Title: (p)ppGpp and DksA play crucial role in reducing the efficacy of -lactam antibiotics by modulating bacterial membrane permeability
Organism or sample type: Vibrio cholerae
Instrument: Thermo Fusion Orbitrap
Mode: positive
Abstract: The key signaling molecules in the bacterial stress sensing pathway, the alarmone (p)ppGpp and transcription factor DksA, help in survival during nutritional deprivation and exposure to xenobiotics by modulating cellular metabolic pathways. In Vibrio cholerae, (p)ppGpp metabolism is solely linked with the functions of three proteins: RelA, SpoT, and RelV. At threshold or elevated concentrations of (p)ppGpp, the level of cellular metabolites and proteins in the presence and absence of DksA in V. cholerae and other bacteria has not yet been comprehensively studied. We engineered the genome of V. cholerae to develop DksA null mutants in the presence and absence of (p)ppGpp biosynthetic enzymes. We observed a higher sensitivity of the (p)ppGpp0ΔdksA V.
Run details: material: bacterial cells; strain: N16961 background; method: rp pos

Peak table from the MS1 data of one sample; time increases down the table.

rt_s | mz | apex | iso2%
623 | 440.358 | 2.9e4 | -
623 | 401.288 | 2.8e4 | -
623 | 445.314 | 2.6e4 | -
623 | 489.340 | 2.5e4 | -
623 | 717.968 | 1.3e4 | -
623 | 790.431 | 1.2e4 | -
623 | 463.841 | 1.1e4 | -
625 | 572.437 | 3.0e4 | -
625 | 616.463 | 2.7e4 | -
625 | 300.290 | 2.3e4 | -
625 | 577.393 | 2.1e4 | -
625 | 533.366 | 2.0e4 | -
625 | 621.418 | 1.9e4 | -
625 | 710.488 | 1.7e4 | -
625 | 663.454 | 1.4e4 | -
625 | 305.245 | 1.0e4 | -
627 | 447.347 | 3.9e4 | -
627 | 696.473 | 3.6e4 | -
627 | 312.326 | 3.1e4 | -
627 | 704.458 | 2.2e4 | -
627 | 390.285 | 2.1e4 | -
627 | 395.240 | 1.9e4 | -
627 | 469.329 | 1.7e4 | -
627 | 652.456 | 1.4e4 | -
627 | 652.572 | 1.2e4 | -
627 | 393.297 | 1.1e4 | -
627 | 339.289 | 1.1e4 | -
627 | 141.091 | 1.1e4 | -
627 | 231.174 | 1.1e4 | -
627 | 701.492 | 9.6e3 | -
627 | 183.174 | 8.6e3 | -
628 | 563.265 | 3.3e4 | -
628 | 650.476 | 2.8e4 | -
628 | 531.408 | 2.4e4 | -
628 | 688.986 | 1.5e4 | -
628 | 718.975 | 1.1e4 | -
628 | 467.538 | 1.0e4 | -
628 | 305.211 | 9.3e3 | -
628 | 120.981 | 9.1e3 | -
630 | 301.216 | 8.6e3 | -
632 | 281.248 | 4.0e4 | -
632 | 284.331 | 3.9e4 | -
632 | 577.357 | 3.6e4 | -
632 | 321.240 | 3.6e4 | -
632 | 789.668 | 2.7e4 | -
632 | 298.347 | 2.1e4 | -
632 | 659.963 | 1.7e4 | -
632 | 471.416 | 1.6e4 | -
632 | 569.369 | 1.5e4 | -
632 | 517.421 | 1.4e4 | -
632 | 585.846 | 1.3e4 | -
632 | 520.252 | 1.2e4 | -
634 | 457.436 | 4.0e4 | -
634 | 287.201 | 3.9e4 | -
634 | 651.566 | 3.3e4 | -
634 | 416.374 | 3.1e4 | -
634 | 553.389 | 1.5e4 | -
635 | 341.200 | 3.4e4 | -
635 | 447.250 | 2.7e4 | -
635 | 372.347 | 2.7e4 | -
635 | 479.843 | 2.6e4 | -
635 | 538.519 | 2.5e4 | -
635 | 431.155 | 2.3e4 | -
635 | 292.285 | 1.9e4 | -
635 | 415.182 | 1.8e4 | -
635 | 319.224 | 1.7e4 | -
635 | 706.503 | 1.5e4 | -
637 | 668.502 | 3.1e4 | -
637 | 466.535 | 2.8e4 | -
637 | 580.444 | 2.4e4 | -
637 | 558.463 | 1.7e4 | -
637 | 825.561 | 1.5e4 | -
637 | 285.221 | 1.0e4 | -
637 | 998.649 | 8.6e3 | -
637 | 401.167 | 6.8e3 | -
639 | 575.490 | 3.1e4 | -
639 | 493.859 | 2.2e4 | -
639 | 434.267 | 1.7e4 | -
639 | 414.430 | 1.2e4 | -
639 | 245.190 | 1.0e4 | -
639 | 331.284 | 6.8e3 | -
641 | 253.216 | 2.3e4 | -
641 | 695.465 | 2.3e4 | -
641 | 528.498 | 1.4e4 | -
643 | 445.223 | 3.6e4 | -
643 | 307.190 | 3.2e4 | -
643 | 691.452 | 3.1e4 | -
643 | 355.734 | 3.0e4 | -
643 | 675.475 | 2.5e4 | -
643 | 329.172 | 2.4e4 | -
643 | 764.417 | 2.2e4 | -
643 | 703.451 | 2.0e4 | -
643 | 702.449 | 9.8e3 | -
643 | 693.456 | 9.7e3 | -
643 | 732.467 | 9.1e3 | -
643 | 269.190 | 8.6e3 | -
644 | 433.352 | 2.5e4 | -
644 | 664.708 | 2.2e4 | -
644 | 664.292 | 1.9e4 | -
644 | 371.709 | 1.8e4 | -
644 | 343.734 | 1.4e4 | -
644 | 531.498 | 1.2e4 | -
644 | 120.981 | 1.0e4 | -
644 | 285.191 | 8.1e3 | -
644 | 380.222 | 7.5e3 | -
646 | 440.277 | 3.8e4 | -
646 | 275.201 | 3.6e4 | -
646 | 376.342 | 3.5e4 | -
646 | 465.249 | 3.0e4 | -
646 | 352.739 | 2.9e4 | -
646 | 323.219 | 2.5e4 | -
646 | 669.066 | 1.8e4 | -
646 | 697.982 | 1.2e4 | -
646 | 748.442 | 8.1e3 | -
646 | 256.235 | 7.7e3 | -
646 | 392.288 | 7.2e3 | -
646 | 123.003 | 6.5e3 | -
648 | 664.283 | 2.1e4 | -
648 | 675.976 | 2.0e4 | -
648 | 237.221 | 9.4e3 | -
648 | 596.588 | 9.2e3 | -
648 | 242.248 | 8.7e3 | -
648 | 273.221 | 7.5e3 | -
650 | 316.285 | 1.2e4 | -
650 | 391.225 | 1.1e4 | -
650 | 301.216 | 8.8e3 | -
650 | 127.075 | 7.5e3 | -
650 | 255.059 | 7.1e3 | -
651 | 697.479 | 1.6e4 | -
651 | 245.051 | 1.2e4 | -
651 | 373.763 | 1.1e4 | -
651 | 736.842 | 9.5e3 | -
651 | 271.206 | 8.6e3 | -
651 | 175.985 | 8.4e3 | -
653 | 365.739 | 4.1e4 | -
653 | 328.285 | 3.7e4 | -
653 | 414.321 | 3.4e4 | -
653 | 282.279 | 2.3e4 | -
653 | 441.321 | 2.3e4 | -
653 | 529.374 | 2.1e4 | -
653 | 384.746 | 1.9e4 | -
653 | 438.787 | 1.6e4 | -
653 | 314.277 | 1.3e4 | -
653 | 385.724 | 1.3e4 | -
655 | 727.461 | 4.0e4 | -
655 | 752.521 | 2.8e4 | -
655 | 551.505 | 2.3e4 | -
655 | 573.400 | 2.2e4 | -
655 | 673.481 | 2.0e4 | -
655 | 429.198 | 2.0e4 | -
655 | 369.750 | 1.9e4 | -
655 | 445.171 | 1.9e4 | -
655 | 792.575 | 1.4e4 | -
655 | 589.519 | 1.2e4 | -
655 | 209.154 | 7.4e3 | -
657 | 750.536 | 2.4e4 | -
657 | 344.225 | 2.2e4 | -
657 | 360.324 | 2.0e4 | -
657 | 560.470 | 2.0e4 | -
657 | 588.502 | 1.6e4 | -
657 | 775.548 | 1.4e4 | -
657 | 283.203 | 1.2e4 | -
657 | 740.537 | 1.2e4 | -
657 | 797.530 | 1.1e4 | -
657 | 722.167 | 9.5e3 | -
657 | 734.472 | 7.0e3 | -
659 | 302.275 | 3.7e4 | -
659 | 186.004 | 2.8e4 | -
659 | 231.174 | 1.7e4 | -
659 | 351.251 | 1.6e4 | -
659 | 289.216 | 1.5e4 | -
660 | 376.174 | 3.3e4 | -
660 | 407.337 | 3.0e4 | -
660 | 380.337 | 2.8e4 | -
660 | 168.980 | 1.9e4 | -
660 | 627.467 | 1.8e4 | -
660 | 258.270 | 1.5e4 | -
660 | 383.352 | 8.7e3 | -
660 | 582.509 | 8.5e3 | -
662 | 614.573 | 3.1e4 | -
662 | 583.442 | 2.9e4 | -
662 | 339.289 | 2.0e4 | -
662 | 671.495 | 1.4e4 | -
662 | 606.376 | 1.1e4 | -
664 | 316.309 | 2.3e4 | -
664 | 463.237 | 2.2e4 | -
664 | 446.384 | 2.1e4 | -
664 | 706.528 | 1.7e4 | -
664 | 340.394 | 1.4e4 | -
664 | 668.657 | 1.3e4 | -
664 | 734.532 | 1.1e4 | -
664 | 777.576 | 7.0e3 | -
664 | 393.298 | 6.9e3 | -
666 | 888.634 | 3.4e4 | -
666 | 299.295 | 3.1e4 | -
666 | 372.293 | 2.6e4 | -
666 | 686.703 | 2.3e4 | -
666 | 696.367 | 2.3e4 | -
666 | 382.441 | 2.2e4 | -
666 | 354.668 | 1.1e4 | -
